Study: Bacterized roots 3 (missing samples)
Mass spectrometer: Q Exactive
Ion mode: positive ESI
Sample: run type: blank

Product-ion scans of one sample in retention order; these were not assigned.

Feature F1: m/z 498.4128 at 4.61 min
• 171.0129  100
• 155.0181  20
• 475.3967  19
• 239.1115  17
• 153.0023  13
• 391.3037  8
• 223.1166  4
• 194.0285  4
• 221.1012  3
• 234.9930  3
• 437.2023  3
• 326.2739  3

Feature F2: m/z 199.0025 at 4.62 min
• 148.9761  100
• 199.0026  57
• 125.0017  32
• 158.0018  18
• 106.9912  14
• 176.0122  13
• 171.9919  8
• 97.0069  5
• 158.1527  3
• 130.9652  3
• 148.0173  2

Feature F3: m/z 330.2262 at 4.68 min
• 171.0128  100
• 239.1114  37
• 307.2100  26
• 155.0180  17
• 153.0023  12
• 223.1166  11
• 221.1006  6
• 194.0287  4
• 268.2980  4
• 289.1983  3
• 262.1269  2

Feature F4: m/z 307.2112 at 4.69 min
• 171.0129  100
• 239.1116  42
• 307.2154  30
• 155.0180  22
• 263.1408  21
• 223.1167  10
• 153.0026  9
• 264.1405  7
• 221.1003  7
• 95.0849  7
• 275.1503  6
• 109.1004  5
• 172.9517  4
• 272.1447  4
• 107.0848  4
• 248.1702  3
• 156.9955  3
• 189.9135  3

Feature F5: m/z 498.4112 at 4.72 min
• 171.0129  100
• 155.0182  21
• 475.3969  20
• 239.1115  16
• 153.0024  12
• 391.3033  9
• 223.1168  5
• 194.0288  4
• 221.1007  3
• 234.9950  2
• 195.0017  2
• 407.2971  2

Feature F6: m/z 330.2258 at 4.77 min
• 171.0129  100
• 239.1115  37
• 307.2100  26
• 155.0180  19
• 153.0023  12
• 223.1166  10
• 194.0287  5
• 221.1008  4
• 289.2007  2
• 137.0073  2

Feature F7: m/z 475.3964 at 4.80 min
• 171.0129  100
• 363.1700  28
• 475.3974  25
• 307.1078  24
• 251.0451  24
• 155.0182  21
• 239.1116  15
• 153.0023  12
• 391.3033  9
• 419.2324  6
• 223.1166  5
• 194.0282  5
• 432.2178  2

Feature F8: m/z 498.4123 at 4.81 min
• 171.0129  100
• 155.0181  20
• 475.3966  19
• 239.1115  17
• 153.0024  12
• 391.3034  8
• 223.1167  5
• 194.0287  5
• 221.1006  3

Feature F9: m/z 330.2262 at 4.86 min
• 171.0129  100
• 239.1114  37
• 307.2099  24
• 155.0180  18
• 153.0024  12
• 223.1166  9
• 221.1010  5
• 194.0289  4
• 262.1289  2

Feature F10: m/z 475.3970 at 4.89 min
• 171.0128  100
• 475.3974  27
• 155.0181  21
• 363.1696  18
• 239.1115  17
• 153.0023  12
• 251.0448  12
• 307.1075  11
• 391.3030  8
• 223.1166  6
• 419.2309  4
• 194.0285  4
• 221.1007  3
• 178.0336  2

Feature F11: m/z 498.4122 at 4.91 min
• 171.0128  100
• 475.3966  22
• 155.0180  20
• 239.1114  18
• 153.0023  13
• 391.3032  10
• 194.0286  5
• 223.1166  5
• 221.1008  3
• 137.0073  2
• 407.2986  2

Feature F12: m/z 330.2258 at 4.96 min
• 171.0129  100
• 239.1115  38
• 307.2100  26
• 155.0180  18
• 153.0024  12
• 223.1168  11
• 221.1011  5
• 194.0290  4
• 295.2253  4
• 262.1275  3
• 289.1991  2
